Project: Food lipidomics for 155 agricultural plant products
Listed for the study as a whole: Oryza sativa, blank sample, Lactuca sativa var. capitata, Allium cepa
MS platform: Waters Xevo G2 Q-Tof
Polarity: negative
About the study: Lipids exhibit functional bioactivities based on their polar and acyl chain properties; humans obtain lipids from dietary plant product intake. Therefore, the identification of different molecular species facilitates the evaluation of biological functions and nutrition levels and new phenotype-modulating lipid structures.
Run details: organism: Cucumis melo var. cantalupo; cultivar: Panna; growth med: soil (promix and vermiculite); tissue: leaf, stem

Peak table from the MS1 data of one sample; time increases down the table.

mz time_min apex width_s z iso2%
182.8385 5.12 2.6e2 3 - -
960.4986 5.12 4.6e2 2 - -
101.9346 5.12 4.1e2 2 - -
1005.4869 5.12 2.6e2 2 - -
1302.7588 5.12 2.2e2 3 - -
650.3731 5.12 2.1e2 2 - -
1000.5223 5.12 2.0e2 2 - -
800.5508 5.12 4.4e2 5 1 -
320.7206 5.12 3.9e2 3 - -
134.8943 5.12 2.9e2 2 - -
854.6058 5.12 2.3e2 2 - -
134.0376 5.12 2.2e2 2 - -
1015.5142 5.13 3.8e2 3 - -
968.5311 5.13 2.2e2 2 - -
159.9783 5.13 3.7e2 2 - -
670.4573 5.13 3.7e2 1 - -
856.6184 5.13 3.5e2 1 - -
1022.4910 5.13 3.3e2 2 - -
200.8551 5.13 2.9e2 2 - -
1038.5086 5.14 4.8e2 2 - -
596.4604 5.14 3.7e2 2 - -
824.5515 5.14 2.7e2 3 - -
440.4174 5.14 2.4e2 2 - -
842.5906 5.14 5.7e2 6 1 -
996.5517 5.14 3.3e2 5 - -
1085.5119 5.14 2.9e2 5 - -
695.4731 5.15 4.9e2 1 - -
859.6277 5.15 4.2e2 3 - -
1009.5231 5.15 3.4e2 1 - -
1012.5423 5.15 2.5e2 2 - -
796.5934 5.15 2.2e2 2 - -
199.8059 5.15 7.3e2 5 - -
694.4484 5.15 3.6e2 4 - -
1021.4797 5.15 3.5e2 4 - -
1014.5113 5.15 3.0e2 2 - -
829.6095 5.15 2.5e2 1 - -
1000.5100 5.15 2.4e2 2 - -
691.4414 5.15 6.4e2 3 - -
802.5584 5.15 5.9e2 3 - -
1083.5115 5.15 4.7e2 4 - -
